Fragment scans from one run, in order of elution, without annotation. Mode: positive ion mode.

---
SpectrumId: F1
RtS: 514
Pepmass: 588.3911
mz: [87.0469, 115.1099, 163.0425, 175.1335, 183.1743, 199.1722, 203.1436, 227.2025, 228.2065, 251.1875, 255.2426, 283.2639, 558.0134, 585.3950, 585.4483, 586.0619, 586.4101, 588.3845]
RelativeIntensity: [9, 7, 8, 7, 8, 8, 7, 100, 18, 7, 9, 11, 9, 9, 18, 12, 14, 70]

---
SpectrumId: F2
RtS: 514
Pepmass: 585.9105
mz: [89.0579, 161.0656, 165.1027, 177.1112, 199.1714, 200.1031, 202.1487, 214.1245, 215.1216, 227.2023, 296.2010, 323.2198, 520.3229, 524.3834, 582.4069, 583.4305, 583.9463, 585.9076]
RelativeIntensity: [8, 7, 6, 12, 8, 6, 7, 7, 8, 100, 10, 6, 6, 6, 8, 7, 9, 20]

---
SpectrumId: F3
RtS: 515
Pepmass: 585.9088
mz: [81.0663, 117.0934, 118.0930, 131.1004, 167.7988, 175.1353, 202.1383, 209.1836, 227.2012, 228.2081, 233.1808, 246.2304, 256.2349, 274.1768, 301.2114, 355.2443, 520.3939, 585.9149]
RelativeIntensity: [6, 16, 7, 7, 7, 12, 8, 7, 100, 10, 12, 8, 8, 8, 10, 8, 11, 30]

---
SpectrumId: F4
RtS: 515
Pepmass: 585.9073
mz: [95.0844, 101.0944, 115.1119, 117.0563, 117.0925, 128.8393, 171.1417, 175.1356, 177.1150, 191.1808, 200.1408, 227.1999, 228.2048, 267.1628, 286.8115, 287.0811, 530.3522, 585.9120]
RelativeIntensity: [5, 15, 10, 6, 23, 5, 6, 10, 5, 6, 6, 100, 14, 6, 8, 6, 7, 19]

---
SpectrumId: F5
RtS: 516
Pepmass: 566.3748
mz: [133.0839, 171.1326, 175.1339, 199.1745, 227.2012, 228.2003, 255.2318, 256.2350, 271.2561, 282.2802, 284.2784, 310.3125, 311.2958, 387.3228, 407.2970, 563.4048, 564.3972, 566.3749]
RelativeIntensity: [7, 5, 5, 5, 60, 8, 6, 6, 5, 10, 7, 25, 10, 4, 5, 5, 5, 100]

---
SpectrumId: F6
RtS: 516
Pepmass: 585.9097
mz: [86.0587, 115.1133, 117.0889, 173.1520, 199.1753, 227.1759, 227.2025, 228.2040, 233.1769, 255.2334, 299.3291, 315.1807, 327.1761, 383.3506, 389.2471, 558.0093, 582.3987, 585.9149]
RelativeIntensity: [8, 24, 24, 9, 9, 16, 100, 22, 10, 17, 10, 10, 15, 13, 10, 15, 8, 23]

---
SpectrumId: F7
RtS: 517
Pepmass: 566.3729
mz: [166.0170, 227.2028, 228.2030, 282.2846, 283.2834, 284.2931, 299.3028, 310.3144, 311.2867, 311.3133, 343.2131, 431.2715, 524.7026, 563.3873, 563.8979, 564.3979, 564.7485, 566.3746]
RelativeIntensity: [3, 50, 7, 15, 6, 4, 7, 5, 3, 6, 3, 3, 5, 5, 6, 9, 4, 100]

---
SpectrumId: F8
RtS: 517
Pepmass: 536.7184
mz: [99.0823, 116.9042, 117.0896, 175.1329, 183.1740, 193.1613, 217.8608, 223.0634, 227.2029, 282.1316, 282.2802, 283.2913, 299.3038, 300.3109, 312.3171, 313.2061, 373.0858, 429.2751]
RelativeIntensity: [11, 10, 45, 16, 13, 14, 11, 14, 12, 9, 100, 18, 41, 23, 10, 15, 13, 18]

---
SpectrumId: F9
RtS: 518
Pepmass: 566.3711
mz: [109.1014, 115.0811, 117.0919, 227.2001, 250.2578, 255.2309, 279.1899, 282.2800, 283.2986, 299.3029, 310.3137, 311.3050, 327.3411, 332.2690, 441.3121, 564.3866, 564.4949, 566.3736]
RelativeIntensity: [6, 7, 9, 40, 5, 8, 5, 23, 7, 6, 31, 5, 10, 6, 7, 16, 6, 100]

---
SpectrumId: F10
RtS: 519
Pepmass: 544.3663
mz: [99.0813, 117.0936, 118.0943, 124.0803, 133.0867, 171.1371, 175.1358, 177.1143, 183.1688, 200.1165, 215.1416, 227.1983, 228.2107, 273.1914, 351.7272, 438.8127, 500.0741, 544.3594]
RelativeIntensity: [9, 14, 13, 11, 13, 8, 11, 8, 8, 10, 10, 79, 9, 8, 10, 15, 10, 100]

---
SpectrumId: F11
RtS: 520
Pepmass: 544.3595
mz: [81.0323, 87.0415, 117.0914, 186.1351, 202.1024, 213.1485, 215.1464, 227.2003, 228.2108, 247.8347, 255.2273, 265.2505, 329.1919, 345.3561, 541.3825, 542.4136, 542.5426, 544.3583]
RelativeIntensity: [4, 11, 5, 9, 4, 4, 5, 16, 5, 4, 5, 4, 5, 4, 4, 4, 4, 100]

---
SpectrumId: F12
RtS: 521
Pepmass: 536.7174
mz: [81.0289, 87.0447, 99.0433, 99.0800, 117.0906, 146.1119, 157.1033, 204.1566, 227.1986, 228.2051, 234.8289, 281.2963, 282.2797, 291.2197, 299.3051, 339.2982, 339.3236, 534.2901]
RelativeIntensity: [13, 16, 10, 11, 41, 11, 34, 9, 17, 15, 9, 17, 100, 13, 21, 10, 14, 12]

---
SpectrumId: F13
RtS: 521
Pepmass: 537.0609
mz: [87.0455, 99.0833, 108.0799, 117.0918, 175.1326, 215.1516, 225.1734, 251.0444, 281.2995, 282.2798, 283.2833, 285.2740, 291.2195, 299.3043, 300.3141, 489.8328, 506.3414, 535.3495]
RelativeIntensity: [23, 14, 8, 11, 23, 8, 7, 7, 31, 100, 12, 7, 12, 16, 13, 7, 11, 8]

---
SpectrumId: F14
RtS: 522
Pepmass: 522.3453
mz: [81.0313, 81.0459, 95.0825, 162.9060, 183.1683, 195.0779, 206.9954, 227.2001, 255.2394, 271.3159, 283.2522, 308.8461, 454.3877, 497.9868, 509.3990, 519.4678, 520.5796, 522.3507]
RelativeIntensity: [18, 15, 16, 15, 22, 19, 20, 31, 42, 17, 16, 24, 21, 15, 15, 24, 38, 100]

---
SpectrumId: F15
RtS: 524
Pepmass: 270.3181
mz: [85.0989, 111.0774, 123.1209, 154.0756, 171.2140, 205.1971, 227.2564, 235.1330, 268.2549, 270.3180]
RelativeIntensity: [5, 6, 3, 4, 5, 3, 5, 5, 5, 100]

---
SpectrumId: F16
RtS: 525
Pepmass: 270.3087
mz: [85.0997, 111.0062, 139.1452, 224.1249, 233.2272]
RelativeIntensity: [74, 69, 60, 69, 100]

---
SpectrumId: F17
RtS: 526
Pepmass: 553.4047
mz: [81.0307, 87.0427, 115.0763, 117.0920, 163.0825, 175.1340, 186.1243, 233.1774, 242.9577, 298.2819, 313.2857, 321.0443, 331.7404, 550.6046, 551.3645, 551.5143, 551.6401, 553.4124]
RelativeIntensity: [7, 8, 6, 28, 6, 13, 10, 10, 6, 6, 8, 6, 7, 7, 7, 21, 13, 100]

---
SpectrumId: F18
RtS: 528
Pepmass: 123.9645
mz: [83.0619, 123.9652]
RelativeIntensity: [12, 100]

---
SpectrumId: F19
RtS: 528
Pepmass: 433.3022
mz: [98.9842, 99.1177, 116.1084, 164.9875, 179.0020, 180.0019, 193.0855, 194.9984, 196.9783, 197.0099, 197.9640, 201.9837, 210.9962, 214.9824, 249.0838, 282.1212, 431.3484, 433.2993]
RelativeIntensity: [100, 4, 4, 9, 9, 4, 10, 10, 5, 13, 5, 5, 6, 4, 5, 4, 14, 17]

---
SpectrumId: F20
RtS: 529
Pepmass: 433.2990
mz: [80.9731, 85.0995, 98.9852, 116.9975, 119.0902, 161.0649, 164.9817, 179.0063, 182.9906, 194.9933, 196.9713, 197.0080, 198.9910, 213.0007, 388.7891, 431.2626, 431.3587, 433.2965]
RelativeIntensity: [5, 5, 100, 5, 7, 6, 13, 10, 8, 7, 9, 15, 7, 12, 5, 6, 20, 37]

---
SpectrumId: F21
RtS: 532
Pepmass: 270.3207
mz: [85.0972, 113.1362, 195.8274, 233.1475]
RelativeIntensity: [100, 79, 85, 48]

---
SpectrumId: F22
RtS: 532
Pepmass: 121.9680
mz: [121.9654, 122.0950]
RelativeIntensity: [100, 5]

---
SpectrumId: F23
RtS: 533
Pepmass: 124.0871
mz: [123.0753, 123.0961, 123.9659, 124.0385, 124.0885]
RelativeIntensity: [5, 8, 16, 4, 100]

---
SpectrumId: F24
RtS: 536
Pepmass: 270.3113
mz: [80.8879, 85.1010, 126.1319, 148.0878, 197.0268, 206.8941, 267.7502]
RelativeIntensity: [91, 74, 86, 100, 71, 100, 83]

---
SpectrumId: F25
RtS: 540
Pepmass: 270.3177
mz: [85.1008, 99.1174, 113.1313, 136.0750, 177.1534, 182.1553, 228.1496, 270.3138]
RelativeIntensity: [8, 3, 5, 4, 4, 4, 3, 100]

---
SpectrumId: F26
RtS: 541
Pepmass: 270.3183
mz: [100.0741, 156.9728, 214.1358, 270.3167]
RelativeIntensity: [4, 4, 5, 100]

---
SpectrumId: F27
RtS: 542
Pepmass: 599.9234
mz: [76.0724, 81.0298, 87.0461, 89.0620, 175.1339, 177.1082, 187.1490, 200.1214, 215.1478, 227.2022, 233.1743, 244.8416, 255.2357, 279.2237, 283.2630, 323.2244, 581.4581, 599.9224]
RelativeIntensity: [21, 19, 37, 19, 29, 18, 15, 16, 18, 100, 15, 16, 58, 15, 51, 17, 16, 47]

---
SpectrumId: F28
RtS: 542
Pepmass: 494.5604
mz: [81.0305, 85.1006, 98.0056, 98.9859, 99.0822, 191.9037, 240.1512, 267.1736, 268.1835, 270.3265, 431.3647, 435.3667, 436.3635, 455.3370, 457.3665, 492.5028, 492.5449, 494.5664]
RelativeIntensity: [1, 2, 2, 38, 2, 2, 1, 12, 2, 1, 1, 3, 1, 1, 5, 2, 3, 100]

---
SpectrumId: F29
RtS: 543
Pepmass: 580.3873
mz: [81.0310, 99.0815, 117.0925, 175.1402, 186.1307, 215.1538, 227.1962, 233.1893, 247.8320, 255.2292, 280.2666, 282.2758, 295.2749, 310.3123, 324.2877, 331.2277, 535.5156, 580.3881]
RelativeIntensity: [20, 18, 14, 16, 8, 7, 9, 8, 8, 26, 11, 18, 9, 12, 17, 11, 7, 100]

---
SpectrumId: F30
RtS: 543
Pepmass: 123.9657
mz: [83.0600, 84.0429, 107.0645, 123.9653]
RelativeIntensity: [47, 28, 28, 100]

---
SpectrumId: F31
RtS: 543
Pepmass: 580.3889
mz: [81.0321, 157.1075, 200.1162, 227.2013, 233.1724, 244.1670, 247.8239, 255.1567, 255.2335, 273.1877, 282.2798, 283.2767, 309.3240, 313.2811, 324.2897, 553.8630, 578.3903, 580.3922]
RelativeIntensity: [15, 16, 8, 25, 11, 12, 9, 15, 9, 8, 22, 13, 9, 10, 9, 10, 12, 100]

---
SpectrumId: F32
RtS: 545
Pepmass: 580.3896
mz: [87.0455, 117.0915, 118.0921, 215.1440, 227.2028, 228.2068, 233.1753, 255.2319, 282.2814, 283.2950, 296.2578, 310.3097, 324.2841, 501.3844, 574.6617, 577.3886, 578.4180, 580.3890]
RelativeIntensity: [12, 18, 10, 9, 9, 13, 12, 10, 23, 12, 14, 17, 13, 9, 11, 11, 10, 100]

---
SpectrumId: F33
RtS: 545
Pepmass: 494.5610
mz: [80.9790, 87.0378, 98.9849, 99.1188, 113.1323, 133.0808, 140.9955, 187.0417, 267.1766, 268.1705, 435.3607, 437.3782, 453.3321, 457.3323, 478.0514, 490.8131, 491.2760, 494.5666]
RelativeIntensity: [2, 2, 29, 2, 2, 2, 2, 3, 2, 2, 2, 2, 4, 3, 2, 2, 2, 100]

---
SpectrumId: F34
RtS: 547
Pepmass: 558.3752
mz: [87.0418, 124.0894, 133.0859, 195.1252, 223.8768, 226.9790, 231.1030, 285.1247, 288.8466, 352.3462, 499.3910, 511.3551, 515.3369, 555.4241, 555.4630, 556.3680, 556.4215, 558.3771]
RelativeIntensity: [40, 49, 17, 17, 19, 16, 17, 17, 27, 16, 16, 27, 16, 18, 16, 37, 16, 100]

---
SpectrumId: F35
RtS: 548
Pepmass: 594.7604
mz: [87.0447, 99.0731, 117.0924, 123.1264, 135.1098, 175.1351, 186.1255, 204.1540, 233.1764, 244.1689, 273.1900, 291.2298, 309.3307, 310.3043, 327.3307, 429.2791, 591.4073, 592.3718]
RelativeIntensity: [31, 12, 100, 15, 12, 51, 54, 15, 19, 19, 20, 13, 17, 39, 15, 15, 24, 13]

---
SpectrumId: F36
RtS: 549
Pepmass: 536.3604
mz: [198.9100, 209.0171, 282.2809, 283.2823, 299.2994, 301.3228, 347.2141, 357.0295, 371.0737, 371.1874, 473.4488, 475.2630, 476.3043, 485.4596, 519.5176, 533.4075, 534.4578, 536.3604]
RelativeIntensity: [8, 6, 100, 12, 9, 6, 9, 6, 7, 7, 6, 6, 6, 7, 7, 8, 7, 23]

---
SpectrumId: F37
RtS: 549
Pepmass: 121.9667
mz: [80.9404, 121.9663]
RelativeIntensity: [5, 100]

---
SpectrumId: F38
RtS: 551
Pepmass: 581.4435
mz: [81.0299, 85.0997, 87.0464, 184.8865, 280.2589, 282.2807, 296.2563, 341.3297, 367.3580, 372.0221, 413.1805, 576.3748, 578.4957, 579.2272, 579.3483, 579.4796, 579.5515, 581.4377]
RelativeIntensity: [7, 5, 14, 6, 5, 10, 18, 8, 10, 8, 7, 7, 7, 8, 7, 7, 17, 100]

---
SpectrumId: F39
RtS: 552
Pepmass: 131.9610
mz: [85.0463, 86.0973, 121.9663, 131.9637]
RelativeIntensity: [6, 15, 100, 37]

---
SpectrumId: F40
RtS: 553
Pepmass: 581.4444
mz: [87.0451, 115.0766, 120.0550, 255.1970, 265.2155, 282.3119, 283.2760, 287.1928, 314.3176, 324.2841, 341.3191, 559.3686, 578.4070, 579.3454, 579.5116, 579.5734, 579.8821, 581.4420]
RelativeIntensity: [5, 4, 4, 4, 4, 6, 4, 4, 4, 4, 7, 4, 6, 6, 7, 4, 4, 100]

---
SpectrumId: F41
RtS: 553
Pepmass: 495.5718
mz: [98.9851, 99.0817, 177.1655, 187.0363, 267.1710, 283.1695, 334.8659, 435.3849, 438.2221, 449.2145, 453.3343, 453.3752, 454.3347, 457.3346, 492.5458, 493.2263, 493.5566, 495.5695]
RelativeIntensity: [37, 4, 4, 15, 8, 4, 6, 4, 4, 6, 11, 5, 6, 5, 6, 11, 6, 100]

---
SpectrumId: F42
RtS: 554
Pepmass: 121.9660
mz: [103.9532, 106.0636, 121.9663]
RelativeIntensity: [7, 3, 100]

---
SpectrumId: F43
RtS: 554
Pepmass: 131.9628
mz: [86.0978, 103.9549, 107.9503, 121.9661, 122.9712, 131.9653]
RelativeIntensity: [13, 5, 6, 100, 4, 15]

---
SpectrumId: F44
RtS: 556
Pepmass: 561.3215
mz: [83.0799, 124.0857, 137.1057, 190.9011, 281.2997, 282.2799, 283.2865, 299.3021, 310.3092, 327.3370, 402.3860, 515.3199, 558.5399, 558.8887, 559.3818, 559.4628, 559.5020, 561.3250]
RelativeIntensity: [5, 6, 9, 8, 22, 70, 8, 14, 100, 13, 5, 6, 10, 9, 87, 6, 12, 73]

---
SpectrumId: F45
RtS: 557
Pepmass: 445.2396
mz: [107.9674, 123.0805, 149.0242, 183.0491, 194.1185, 203.1814, 225.0413, 227.0666, 295.1789, 304.8469, 399.2369, 442.4388, 443.2988, 443.3349, 445.2418]
RelativeIntensity: [8, 6, 14, 5, 8, 5, 5, 6, 6, 11, 38, 8, 26, 58, 100]

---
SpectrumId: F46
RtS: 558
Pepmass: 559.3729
mz: [87.0424, 116.0710, 124.0916, 162.1124, 190.8969, 204.1308, 212.0977, 270.2800, 282.2866, 293.2057, 302.2816, 322.7305, 471.3362, 476.3215, 515.3275, 556.3732, 556.5335, 557.3815]
RelativeIntensity: [26, 43, 31, 48, 34, 30, 27, 31, 38, 31, 31, 40, 37, 28, 56, 69, 100, 71]

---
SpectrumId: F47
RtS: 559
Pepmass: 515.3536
mz: [84.0449, 98.9840, 190.9015, 228.2307, 257.2656, 276.1112, 283.2685, 285.8054, 344.7669, 369.2265, 378.3330, 382.2140, 435.3582, 507.5521, 512.4255, 512.5024, 513.3275, 515.3525]
RelativeIntensity: [23, 28, 8, 7, 6, 7, 13, 6, 5, 10, 8, 7, 5, 7, 9, 7, 10, 100]

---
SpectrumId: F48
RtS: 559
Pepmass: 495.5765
mz: [98.9853, 123.1183, 155.0103, 156.8021, 169.0692, 213.0718, 231.1853, 242.2863, 267.1581, 435.3527, 436.3644, 457.3452, 492.5542, 493.2338, 493.3192, 493.5378, 493.8735, 495.5724]
RelativeIntensity: [28, 5, 6, 4, 6, 5, 4, 4, 4, 9, 6, 5, 4, 10, 5, 9, 5, 100]

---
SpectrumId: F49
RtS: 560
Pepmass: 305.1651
mz: [113.0578, 140.0710, 150.0296, 184.8778, 207.8783, 247.0590, 261.1088, 262.8326, 276.0425, 303.1416]
RelativeIntensity: [59, 41, 31, 47, 50, 41, 55, 28, 33, 100]

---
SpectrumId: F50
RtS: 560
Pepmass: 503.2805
mz: [101.0681, 139.0060, 265.1190, 270.3235, 321.6880, 330.8256, 357.2646, 385.2699, 399.2388, 402.7933, 454.3676, 457.2841, 459.2690, 500.3765, 501.3041, 501.3741, 501.4162, 503.2827]
RelativeIntensity: [9, 6, 7, 5, 9, 7, 5, 4, 8, 6, 7, 13, 5, 5, 5, 17, 6, 100]

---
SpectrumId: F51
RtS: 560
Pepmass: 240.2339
mz: [82.8813, 85.1023, 97.1016, 109.0991, 111.1165, 114.1286, 135.1064, 181.1938, 186.2178, 198.2215, 210.8871]
RelativeIntensity: [76, 87, 61, 35, 59, 39, 41, 39, 43, 100, 65]

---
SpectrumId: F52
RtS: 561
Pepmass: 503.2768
mz: [155.0152, 188.1461, 192.1119, 196.9768, 205.1267, 213.0048, 232.1772, 381.2961, 382.0850, 409.1016, 457.2750, 458.2546, 487.3472, 501.3246, 503.2805]
RelativeIntensity: [6, 5, 7, 8, 8, 6, 6, 6, 5, 4, 9, 5, 4, 16, 100]

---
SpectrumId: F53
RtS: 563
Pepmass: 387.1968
mz: [99.0822, 125.1341, 208.0320, 216.8325, 235.0686, 251.0013, 259.2351, 295.1843, 340.3473, 341.2026, 385.2637, 385.3397, 387.2007]
RelativeIntensity: [6, 4, 8, 5, 5, 6, 4, 9, 5, 8, 20, 10, 100]

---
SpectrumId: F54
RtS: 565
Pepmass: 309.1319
mz: [95.0504, 115.0728, 120.0825, 190.0166, 205.0832, 212.1547, 227.2135, 233.1165, 256.8717, 268.2568, 309.1312]
RelativeIntensity: [7, 9, 9, 6, 7, 8, 7, 6, 7, 5, 100]

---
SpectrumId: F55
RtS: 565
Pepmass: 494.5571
mz: [87.0466, 97.0963, 98.9831, 175.1460, 190.8716, 197.0845, 215.1134, 257.2583, 267.1647, 269.2974, 280.8701, 289.1816, 436.3532, 437.2066, 454.3314, 457.3576, 478.8330, 492.5310]
RelativeIntensity: [15, 18, 100, 15, 15, 15, 14, 14, 26, 15, 16, 17, 15, 19, 15, 15, 23, 31]

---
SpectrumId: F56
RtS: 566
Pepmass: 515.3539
mz: [80.0546, 84.0466, 98.9826, 101.0628, 191.9084, 235.0986, 241.2727, 349.1100, 359.2972, 469.3148, 470.9636, 476.4906, 512.4252, 512.4744, 512.5096, 513.2145, 513.2779, 515.3526]
RelativeIntensity: [6, 11, 6, 5, 7, 8, 7, 6, 7, 6, 5, 5, 12, 5, 10, 5, 10, 100]

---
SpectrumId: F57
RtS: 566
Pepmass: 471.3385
mz: [85.1006, 138.1343, 139.0703, 165.1342, 191.1066, 260.7986, 267.1752, 353.3467, 423.3428, 427.2776, 468.2653, 468.3149, 468.3807, 468.4245, 468.5504, 468.9287, 469.4199, 471.3318]
RelativeIntensity: [7, 9, 6, 8, 12, 11, 11, 6, 9, 9, 6, 19, 6, 8, 13, 6, 10, 100]

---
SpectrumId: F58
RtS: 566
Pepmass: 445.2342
mz: [107.9671, 165.0911, 181.0851, 195.1717, 236.0586, 240.2758, 247.2035, 277.1437, 331.2153, 341.1936, 371.2346, 383.3516, 399.2224, 400.2421, 442.3673, 443.2995, 443.3232, 445.2400]
RelativeIntensity: [8, 8, 6, 7, 6, 8, 6, 8, 8, 10, 7, 6, 8, 9, 7, 44, 47, 100]

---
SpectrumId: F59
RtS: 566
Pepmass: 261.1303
mz: [131.0894, 184.9455, 206.1076, 233.9082, 243.0828, 246.0603, 261.1323]
RelativeIntensity: [7, 11, 5, 8, 7, 10, 100]

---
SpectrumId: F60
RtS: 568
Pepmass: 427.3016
mz: [154.9879, 175.1498, 190.8959, 205.1208, 258.8728, 306.1971, 341.2910, 376.1233, 380.9021, 386.0090, 393.1942, 409.1998, 424.4660, 427.3039]
RelativeIntensity: [6, 9, 8, 8, 10, 8, 6, 7, 9, 9, 5, 6, 8, 100]

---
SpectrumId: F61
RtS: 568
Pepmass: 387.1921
mz: [89.0623, 109.1060, 133.0867, 185.0800, 223.0643, 283.1466, 324.2583, 339.3461, 341.1238, 341.1907, 341.2738, 342.1993, 344.0578, 371.1559, 384.2857, 385.1856, 385.2523]
RelativeIntensity: [19, 15, 24, 10, 11, 10, 9, 17, 14, 14, 14, 10, 17, 9, 10, 15, 100]

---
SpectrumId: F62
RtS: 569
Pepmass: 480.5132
mz: [98.9814, 119.0885, 219.1308, 228.2317, 240.1559, 243.8170, 267.1786, 284.2957, 298.3083, 311.9376, 319.1382, 345.2793, 351.3321, 415.2252, 435.3557, 453.3136, 477.2586, 480.5182]
RelativeIntensity: [9, 5, 7, 5, 6, 5, 4, 5, 5, 6, 8, 6, 7, 5, 9, 4, 6, 100]

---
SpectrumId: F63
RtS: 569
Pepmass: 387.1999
mz: [138.0586, 191.1098, 198.1152, 207.1149, 216.1219, 217.1029, 225.0927, 295.1871, 338.3354, 341.1899, 342.2030, 342.7728, 365.8179, 385.2205, 385.2546, 385.2867, 387.1982]
RelativeIntensity: [8, 6, 6, 4, 8, 6, 5, 5, 6, 11, 9, 5, 5, 6, 55, 18, 100]

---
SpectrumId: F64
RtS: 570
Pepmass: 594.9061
mz: [111.1217, 270.3196, 284.2644, 299.0703, 310.3136, 311.3096, 327.3334, 334.8892, 337.3541, 340.3384, 349.0852, 355.2981, 537.8226, 569.3325, 591.4017, 592.4374, 593.3853, 594.9137]
RelativeIntensity: [33, 39, 30, 29, 100, 40, 32, 53, 30, 34, 29, 27, 38, 27, 40, 33, 41, 93]

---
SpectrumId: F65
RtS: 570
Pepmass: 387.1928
mz: [97.0657, 115.0584, 140.9765, 237.1419, 239.2324, 253.1065, 284.1544, 295.1925, 319.1550, 339.3434, 341.1976, 385.2507, 385.2936]
RelativeIntensity: [21, 23, 25, 20, 19, 19, 20, 17, 25, 27, 52, 100, 78]

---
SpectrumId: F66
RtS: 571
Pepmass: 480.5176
mz: [98.9866, 124.9381, 170.1625, 243.2854, 256.2632, 256.3038, 257.2681, 257.3017, 270.1900, 284.2941, 302.7924, 311.1306, 347.8635, 415.1476, 437.9963, 467.3573, 480.5150]
RelativeIntensity: [3, 4, 4, 8, 17, 3, 4, 5, 4, 3, 3, 3, 3, 4, 4, 4, 100]

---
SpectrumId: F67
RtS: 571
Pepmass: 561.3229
mz: [130.0605, 177.1127, 231.1547, 264.2703, 281.2993, 282.2785, 284.8203, 299.3072, 310.3132, 355.9361, 410.7338, 427.2773, 458.2827, 515.3164, 525.2661, 559.3779, 559.5187, 561.3264]
RelativeIntensity: [4, 6, 4, 5, 14, 23, 5, 6, 11, 4, 5, 5, 4, 7, 5, 42, 20, 100]

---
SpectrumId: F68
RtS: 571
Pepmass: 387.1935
mz: [159.1205, 175.1379, 179.1461, 275.1331, 283.1517, 286.2423, 305.9886, 339.3460, 341.1956, 385.2579, 385.2995]
RelativeIntensity: [24, 27, 36, 22, 51, 38, 21, 55, 88, 100, 54]

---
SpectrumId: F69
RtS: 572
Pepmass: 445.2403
mz: [137.1002, 148.0952, 153.0532, 161.0242, 169.0351, 181.0498, 311.2402, 324.9473, 335.1586, 341.1920, 399.2315, 401.2500, 409.3697, 426.3761, 443.2167, 443.2644, 443.3337, 445.2426]
RelativeIntensity: [9, 6, 5, 11, 5, 6, 8, 5, 5, 10, 10, 9, 6, 7, 4, 9, 41, 100]

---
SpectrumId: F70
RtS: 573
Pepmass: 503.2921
mz: [117.0934, 186.1524, 219.1420, 309.2506, 437.1444, 457.2786, 458.2814, 498.7805, 500.3490, 501.3127, 501.3455, 501.5033, 503.2869]
RelativeIntensity: [5, 8, 6, 4, 6, 17, 6, 6, 4, 13, 18, 5, 100]

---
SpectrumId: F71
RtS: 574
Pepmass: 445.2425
mz: [80.9512, 107.9686, 137.1277, 165.0110, 253.1387, 260.1542, 268.9666, 271.1208, 271.2619, 276.0240, 276.9549, 289.0261, 309.1861, 399.2377, 400.2306, 442.4484, 443.3367, 445.2405]
RelativeIntensity: [3, 6, 4, 3, 3, 3, 3, 3, 4, 5, 3, 3, 3, 6, 5, 3, 31, 100]

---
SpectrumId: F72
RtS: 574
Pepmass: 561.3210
mz: [124.0843, 133.1030, 242.1624, 265.2524, 282.2780, 310.3087, 391.1978, 396.2825, 411.2793, 515.3002, 515.3339, 519.2553, 525.2708, 558.5063, 559.3775, 559.5255, 559.6135, 561.3258]
RelativeIntensity: [8, 4, 7, 5, 11, 21, 5, 5, 8, 5, 8, 14, 5, 5, 92, 20, 7, 100]

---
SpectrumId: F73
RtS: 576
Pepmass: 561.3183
mz: [100.0887, 109.1038, 282.2794, 284.2787, 284.7973, 310.3062, 327.3336, 347.0456, 425.3535, 434.2566, 457.2667, 515.3184, 516.3325, 537.3795, 550.4143, 559.3805, 559.4694, 559.5190]
RelativeIntensity: [10, 8, 27, 7, 6, 29, 8, 11, 7, 9, 10, 15, 9, 6, 7, 100, 6, 41]

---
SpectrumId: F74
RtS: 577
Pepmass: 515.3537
mz: [89.0611, 157.1204, 163.0539, 256.2658, 261.9464, 287.2572, 295.1032, 341.9251, 447.2964, 470.8900, 482.2500, 496.4457, 502.1638, 512.5037, 513.3569, 513.4290, 513.5044, 515.3543]
RelativeIntensity: [5, 4, 4, 4, 5, 5, 7, 5, 5, 4, 5, 4, 4, 7, 7, 6, 4, 100]

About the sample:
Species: Homo sapiens
Mass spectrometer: maXis
Study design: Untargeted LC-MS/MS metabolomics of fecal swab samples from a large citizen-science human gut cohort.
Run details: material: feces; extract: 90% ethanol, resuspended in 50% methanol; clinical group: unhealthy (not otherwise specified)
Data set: AmericanGut3K dataset
